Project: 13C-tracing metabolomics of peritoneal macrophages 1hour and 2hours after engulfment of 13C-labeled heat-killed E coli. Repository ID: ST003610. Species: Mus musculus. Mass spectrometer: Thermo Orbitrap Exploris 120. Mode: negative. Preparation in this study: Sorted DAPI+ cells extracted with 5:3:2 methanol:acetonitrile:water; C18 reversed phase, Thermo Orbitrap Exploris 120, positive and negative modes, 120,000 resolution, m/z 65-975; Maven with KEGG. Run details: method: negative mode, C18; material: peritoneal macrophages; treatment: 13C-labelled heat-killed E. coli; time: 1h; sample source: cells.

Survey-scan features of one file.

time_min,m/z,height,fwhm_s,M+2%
2.45,488.271,3.0e5,7,-
2.45,366.217,2.9e5,5,-
2.45,792.532,2.5e5,5,-
2.45,685.965,2.5e5,3,-
2.45,299.202,1.9e5,1,-
2.45,415.211,1.9e5,4,-
2.45,817.579,1.8e5,3,-
2.45,665.317,1.5e5,4,-
2.45,844.607,1.5e5,2,-
2.45,315.254,1.4e5,2,-
2.45,492.193,1.4e5,4,-
2.45,97.063,1.3e5,1,-
2.46,389.293,8.6e5,11,-
2.46,442.266,7.6e5,12,-
2.46,737.537,5.1e5,5,-
2.46,365.250,5.1e5,9,-
2.46,101.062,3.8e5,1,-
2.46,722.471,3.2e5,6,-
2.46,509.338,2.1e5,4,-
2.46,537.394,2.0e5,4,-
2.46,555.481,1.7e5,2,-
2.46,160.038,1.6e5,3,-
2.46,539.326,1.5e5,2,-
2.46,65.260,1.5e5,8,-
2.46,455.268,1.4e5,2,-
2.46,649.303,1.1e5,1,-
2.46,88.727,5.1e5,2,-
2.46,517.279,4.6e5,8,-
2.46,733.503,1.8e5,1,-
2.46,701.513,1.5e5,5,-
2.46,307.205,1.2e5,2,-
2.46,803.554,7.0e5,2,-
2.46,736.484,2.3e5,5,-
2.46,93.021,2.2e5,7,-
2.46,72.993,1.8e5,20,-
2.46,743.542,1.7e5,3,-
2.46,393.313,1.4e5,3,-
2.47,733.435,1.5e5,4,-
2.47,221.389,1.4e5,2,-
2.47,723.980,3.6e5,6,-
2.47,680.973,2.5e5,2,-
2.47,897.459,1.9e5,2,-
2.47,398.258,1.8e5,5,-
2.47,551.363,1.6e5,3,-
2.47,248.973,1.4e5,5,-
2.47,227.202,1.3e5,2,-
2.48,337.234,7.0e5,30,-
2.48,365.278,5.2e5,2,-
2.48,819.541,2.1e5,3,-
2.48,527.254,2.0e5,9,-
2.48,101.286,1.8e5,2,-
2.48,276.054,1.4e5,2,-
2.48,369.269,6.8e5,7,-
2.48,845.555,6.4e5,1,-
2.48,491.191,4.9e5,7,-
2.48,447.236,4.2e5,5,-
2.48,97.328,3.5e5,3,-
2.48,389.288,3.1e5,2,-
2.48,738.540,3.0e5,4,-
2.48,521.220,3.0e5,10,-
2.48,91.317,2.9e5,9,-
2.48,516.284,2.9e5,16,-
2.48,394.300,2.8e5,13,-
2.48,713.493,2.6e5,4,-
2.48,534.354,2.6e5,7,-
2.48,631.513,2.4e5,1,-
2.48,671.448,2.2e5,3,-
2.48,763.532,2.2e5,4,-
2.48,199.007,2.0e5,10,-
2.48,127.341,1.7e5,5,-
2.48,499.251,1.7e5,2,-
2.48,593.874,1.6e5,2,-
2.48,471.274,1.5e5,5,-
2.48,345.175,1.5e5,4,-
2.48,405.286,1.4e5,5,-
2.48,750.591,1.4e5,5,-
2.48,305.192,1.3e5,2,-
2.48,89.024,1.3e5,4,-
2.48,566.247,1.3e5,2,-
2.48,768.531,1.1e5,2,-
2.49,722.513,5.5e5,10,-
2.49,409.291,3.1e5,6,-
2.49,789.570,2.5e5,1,-
2.49,864.592,1.8e5,2,-
2.49,564.250,1.8e5,16,-
2.49,157.123,1.6e5,3,-
2.49,611.329,1.5e5,1,-
2.49,596.348,1.5e5,6,-
2.49,791.576,5.5e5,2,-
2.49,339.231,3.0e5,4,-
2.49,330.292,2.1e5,4,-
2.49,697.481,1.4e5,3,-
2.49,613.560,1.2e5,3,-
2.50,505.206,1.9e5,4,-
2.50,128.010,1.5e5,5,-
2.50,756.530,1.4e5,4,-
2.50,523.217,1.3e5,3,-
2.50,381.187,6.9e5,2,-
2.50,213.186,4.9e5,2,-
2.50,725.996,2.3e5,4,-
2.50,543.482,2.2e5,3,-
2.51,112.986,8.4e5,77,-
2.51,497.093,3.7e5,2,-
2.51,923.474,2.3e5,3,-
2.51,345.210,2.1e5,2,-
2.51,105.002,1.8e5,2,-
2.51,785.534,8.8e5,2,-
2.51,437.291,7.1e5,2,-
2.51,693.471,5.8e5,1,-
2.51,120.032,4.8e5,5,-
2.51,363.231,4.6e5,2,-
2.51,91.729,2.9e5,1,-
2.51,545.238,2.3e5,4,-
2.51,748.988,2.2e5,4,-
2.51,743.466,2.1e5,4,-
2.51,509.337,2.1e5,1,-
2.51,402.144,2.1e5,4,-
2.51,937.580,1.8e5,3,-
2.51,185.075,1.7e5,3,-
2.51,66.010,1.7e5,2,-
2.51,349.091,1.4e5,4,-
2.51,551.130,3.6e5,2,-
2.51,293.179,3.4e5,22,-
2.51,132.868,3.3e5,5,-
2.51,178.067,2.2e5,10,-
2.51,575.175,2.1e5,2,-
2.51,351.231,1.6e5,3,-
2.52,553.127,2.1e5,1,-
2.52,487.268,8.1e5,75,-
2.52,724.484,3.0e5,5,-
2.52,901.603,2.5e5,3,-
2.52,586.363,2.3e5,2,-
2.52,685.964,2.3e5,2,-
2.52,68.996,2.0e5,2,-
2.52,671.466,1.8e5,8,-
2.52,313.165,1.7e5,4,-
2.52,748.487,1.6e5,5,-
2.53,439.262,7.7e5,1,-
2.53,221.640,6.1e5,2,-
2.53,98.729,3.9e5,2,-
2.53,221.386,3.0e5,2,-
2.53,101.286,2.5e5,2,-
2.53,365.227,1.9e5,3,-
2.53,511.382,1.7e5,3,-
2.53,221.637,1.6e5,2,-
2.53,693.451,1.2e5,3,-
2.53,722.471,2.6e5,2,-
2.53,816.576,2.4e5,4,-
2.53,523.341,2.3e5,2,-
2.53,88.004,2.2e5,2,-
2.53,158.912,1.9e5,6,-
2.53,809.518,1.6e5,2,-
2.53,160.868,1.0e5,2,-
2.54,673.965,2.7e5,4,-
2.54,248.582,2.5e5,10,-
2.54,403.289,1.8e5,3,-
2.54,733.434,1.8e5,13,-
2.54,134.865,1.5e5,4,-
2.54,538.378,1.1e5,3,-
2.54,134.897,3.7e5,2,-
2.54,92.838,3.2e5,2,-
2.54,71.014,2.4e5,37,-
2.54,688.482,1.9e5,9,-
2.55,277.217,3.8e5,2,-
2.55,97.328,2.6e5,2,-
2.55,700.484,2.4e5,9,-
2.55,366.218,2.3e5,1,-
2.55,691.966,1.4e5,3,-
2.55,617.482,2.2e5,16,-
2.55,112.999,1.1e5,3,-
2.55,95.728,6.8e5,5,-
2.55,344.170,2.6e5,1,-
2.55,83.025,2.4e5,2,-
2.55,865.564,2.2e5,5,-
2.56,413.291,6.6e5,1,-
2.56,171.103,2.7e5,3,-
2.56,402.142,1.5e5,4,-
2.56,85.949,1.0e6,3,-
2.56,82.834,2.6e5,2,-
2.56,239.202,2.5e5,2,-
2.56,83.170,2.2e5,2,-
2.56,283.243,2.1e5,1,-
2.56,399.275,1.8e5,1,-
2.56,187.098,1.8e5,5,-
2.56,736.483,1.7e5,6,-
2.56,160.937,1.4e5,2,-
2.56,387.294,1.2e5,2,-
2.56,761.559,1.1e5,2,-
2.57,83.058,6.2e5,2,-
2.57,545.238,2.4e5,15,-
2.57,420.152,1.9e5,2,-
2.57,469.293,1.7e5,2,-
2.57,481.303,1.6e5,17,-
2.57,801.626,1.6e5,1,-
2.57,457.258,6.1e5,41,-
2.57,403.325,2.0e5,15,-
2.57,521.219,1.8e5,10,-
2.57,147.959,1.3e5,4,-
2.57,814.557,1.2e5,1,-
2.57,121.016,1.0e5,2,-
